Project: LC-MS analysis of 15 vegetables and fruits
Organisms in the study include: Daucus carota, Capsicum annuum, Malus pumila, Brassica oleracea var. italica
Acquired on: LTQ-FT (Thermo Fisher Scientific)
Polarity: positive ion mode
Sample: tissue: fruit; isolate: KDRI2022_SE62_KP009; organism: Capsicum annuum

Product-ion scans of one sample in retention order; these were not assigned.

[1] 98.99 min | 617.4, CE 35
180.8:6 197.1:4 206.2:3 221.2:6
233.2:4 271.3:4 277.1:3 283.2:4
297.1:3 308.4:8 309.3:50 310.4:13
313.2:4 335.5:45 336.4:5 375.4:4
379.2:3 391.3:6 397.3:3 404.6:4
410.1:4 413.5:3 415.3:5 431.5:6
443.5:8 543.7:5 545.5:3 557.4:7
567.5:6 568.4:5 572.7:4 581.0:5
598.4:6 599.4:100 601.1:4

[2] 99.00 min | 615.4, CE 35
209.2:5 223.0:4 233.2:4 251.0:4
261.3:5 270.9:6 307.4:31 308.5:6
313.2:4 319.3:3 333.5:6 337.1:6
353.4:3 357.3:3 358.2:7 359.1:7
360.3:4 371.1:4 374.4:3 375.3:4
377.3:4 389.4:6 416.5:4 429.4:6
539.3:6 557.5:11 579.4:4 583.3:8
596.8:24 597.5:100 598.3:17

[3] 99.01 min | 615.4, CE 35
247.1:4 260.8:5 271.0:4 277.3:3
284.1:4 285.3:7 299.1:4 307.3:29
308.4:6 309.3:8 311.3:3 333.5:7
345.1:4 351.3:3 353.2:3 357.1:6
358.1:6 377.5:4 387.4:3 415.3:3
416.4:3 429.4:17 447.6:7 455.3:4
509.5:6 553.4:3 557.6:9 569.2:4
573.5:5 579.3:9 597.4:100 598.5:12

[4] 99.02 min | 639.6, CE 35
189.2:5 201.2:3 203.3:3 214.9:4
283.3:3 331.4:4 333.3:7 335.3:8
343.3:4 369.4:18 371.2:19 373.3:6
387.3:17 389.2:75 406.9:45 467.3:5
481.4:4 523.5:4 547.6:6 581.4:22
582.3:5 593.6:7 603.2:6 611.1:15
611.8:10 621.5:100

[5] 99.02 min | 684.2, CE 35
325.1:7 341.0:46 355.1:16 358.5:5
401.1:4 402.3:3 429.1:100 625.5:11
643.0:6 665.5:4 666.4:4

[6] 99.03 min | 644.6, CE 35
257.0:3 265.1:3 301.1:6 309.2:6
335.5:8 336.4:9 459.2:4 523.0:6
539.4:6 627.2:100

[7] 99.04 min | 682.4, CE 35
207.3:5 257.3:5 283.6:4 306.5:4
317.5:4 348.4:7 351.3:7 389.3:4
401.2:100 415.2:10 430.3:12 435.4:3
460.0:7 497.7:4 536.4:13 549.4:6
557.3:8 572.9:12 573.7:5 576.7:7
582.6:4 586.8:6 593.4:5 614.8:4
620.5:14 621.2:4 625.0:5 626.2:10
626.9:6 633.2:20 646.0:7 647.1:22
650.5:11 663.6:54 664.6:44 667.2:5

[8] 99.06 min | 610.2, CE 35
221.1:5 267.1:21 281.1:11 355.0:100
371.0:6

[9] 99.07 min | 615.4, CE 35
261.2:6 305.2:3 307.2:12 308.5:3
309.3:4 323.0:4 333.3:3 358.3:6
359.1:5 360.0:4 377.2:4 389.4:4
399.2:4 415.4:3 429.3:16 447.3:7
509.4:3 548.5:4 555.6:4 557.5:11
573.1:4 579.6:5 583.5:6 597.3:100
598.4:13

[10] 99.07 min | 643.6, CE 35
308.5:5 335.3:100 336.3:34 337.4:4
455.2:3 600.6:3 625.7:7

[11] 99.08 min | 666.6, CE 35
190.8:8 209.0:8 247.3:9 255.2:9
282.9:10 286.0:6 287.1:100 311.3:30
318.3:7 325.1:6 327.2:7 339.1:9
360.1:9 389.6:15 403.1:7 434.9:10
493.7:9 530.8:15 535.1:36 551.5:7
562.5:6 565.5:20 579.3:10 581.4:17
582.5:10 593.5:12 600.4:13 604.3:9
611.3:7 618.7:10 621.1:14 625.4:8
631.2:27 633.0:12 636.3:7 649.5:44

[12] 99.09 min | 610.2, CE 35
221.1:6 267.1:12 268.0:5 269.1:16
281.0:6 282.0:7 283.1:6 285.0:4
305.5:3 355.0:56 356.1:48 357.1:100
373.1:3 490.7:3 595.0:5

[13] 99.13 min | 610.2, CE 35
221.1:7 267.0:18 281.1:10 355.0:100
370.9:5 576.9:3

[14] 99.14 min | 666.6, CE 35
218.8:6 251.4:7 267.0:6 287.1:100
293.1:5 311.4:14 325.5:18 344.1:6
351.4:6 357.2:12 383.3:13 389.2:6
417.2:7 429.0:13 438.4:13 439.4:9
445.7:16 457.5:7 472.7:22 495.4:27
511.7:8 535.1:42 536.3:28 551.2:7
555.5:5 596.6:12 598.2:6 605.7:9
606.4:6 608.5:7 621.1:13 630.8:10
633.2:7 639.4:6 649.4:62 650.5:13

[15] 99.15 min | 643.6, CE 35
309.5:3 335.4:100 336.4:35 597.9:6
625.3:10

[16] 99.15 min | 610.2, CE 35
221.1:6 223.1:3 266.9:13 268.0:7
269.0:15 281.0:10 282.0:4 283.2:7
355.1:60 356.0:40 357.1:100 373.1:6
594.4:4

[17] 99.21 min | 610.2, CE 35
221.1:6 266.9:22 281.1:11 355.0:100
371.0:6

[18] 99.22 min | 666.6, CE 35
235.0:5 277.1:11 281.1:4 287.1:44
309.3:6 329.1:7 334.4:5 375.3:11
377.8:5 383.0:9 389.3:5 397.6:5
401.3:9 407.1:10 411.5:9 440.2:6
449.2:5 452.2:5 480.1:7 487.3:8
521.2:5 534.6:13 535.3:23 536.1:5
548.8:8 565.5:7 567.9:8 583.4:5
615.2:6 618.5:8 623.2:14 625.6:8
631.4:20 636.0:9 649.4:100 658.2:10

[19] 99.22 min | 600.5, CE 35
257.1:4 265.0:3 301.1:7 415.3:9
479.0:4 495.3:4 582.8:35 583.4:100

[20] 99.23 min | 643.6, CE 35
308.3:5 335.4:100 336.4:19 625.0:3
625.9:4

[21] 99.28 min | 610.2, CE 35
221.1:5 222.1:3 267.0:16 268.0:17
280.9:9 282.1:6 284.9:3 285.9:3
355.0:80 356.0:100 370.9:3 372.1:5
593.5:5

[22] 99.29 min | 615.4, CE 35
209.1:4 221.1:4 222.2:3 233.3:3
247.2:5 249.5:5 255.1:3 261.1:6
262.3:6 263.1:3 287.1:4 288.1:6
300.4:4 307.3:10 309.5:24 334.3:3
335.6:19 352.6:3 358.6:3 378.5:3
390.2:4 396.2:4 429.3:5 430.3:12
516.6:3 520.7:3 523.9:4 524.6:5
540.2:6 556.6:6 557.7:5 558.5:9
580.4:7 584.5:6 598.4:100 599.3:7

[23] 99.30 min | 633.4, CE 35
201.3:9 212.8:9 214.2:10 222.4:13
237.1:8 251.2:14 274.1:11 308.6:12
309.5:10 320.3:9 357.3:18 371.1:8
373.5:12 377.5:10 397.0:9 427.2:14
429.7:9 432.2:17 447.6:18 448.4:8
454.6:15 459.8:11 463.4:11 502.6:11
521.8:11 548.3:10 559.1:15 575.5:41
584.2:9 587.2:9 589.4:10 597.4:53
601.5:14 614.7:19 615.4:100 616.0:13

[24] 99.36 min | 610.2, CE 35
221.0:8 222.1:4 267.1:21 268.1:13
281.0:10 282.0:6 355.1:86 356.1:100
371.0:5 371.9:5 577.7:3 593.5:6

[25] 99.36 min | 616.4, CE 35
221.2:4 232.0:3 262.0:4 285.2:4
299.7:4 307.6:5 308.3:9 309.3:12
335.4:8 338.2:4 415.6:3 430.2:16
498.3:5 510.6:3 542.1:3 557.5:7
558.5:7 567.5:4 584.5:3 585.3:6
598.3:100 599.3:5

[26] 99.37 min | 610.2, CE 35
221.0:7 223.1:4 251.0:4 267.0:14
268.1:11 269.1:14 281.0:11 282.1:5
283.1:8 305.3:4 355.0:71 356.0:43
357.1:100 371.0:4 372.0:5 593.4:3

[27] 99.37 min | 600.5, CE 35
257.2:5 301.0:6 415.2:10 479.1:4
582.5:9 583.4:100

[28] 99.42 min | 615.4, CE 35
221.2:3 223.0:3 247.2:5 261.3:6
273.1:3 285.3:3 299.1:4 307.4:10
308.4:4 311.3:4 333.6:4 357.0:3
358.0:5 377.3:4 429.4:23 523.4:3
539.4:4 557.3:9 583.3:10 597.4:100
598.3:5

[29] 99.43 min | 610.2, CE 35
221.1:7 222.2:5 267.0:18 268.0:15
281.0:10 282.1:9 355.1:80 356.0:100
371.0:4 372.0:5 416.1:3 577.8:5
593.6:5

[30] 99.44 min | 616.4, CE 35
195.1:4 212.2:3 223.1:4 231.2:4
247.2:7 248.4:5 269.3:3 286.4:3
307.8:4 308.6:11 309.4:23 329.3:4
335.3:14 364.4:4 373.4:3 388.4:3
390.5:3 391.5:4 430.4:10 434.4:3
510.4:7 514.5:5 524.3:4 540.6:3
549.4:3 556.4:6 557.5:7 558.4:12
567.4:5 572.5:4 580.1:6 581.1:3
584.5:6 585.3:3 597.4:5 598.4:100
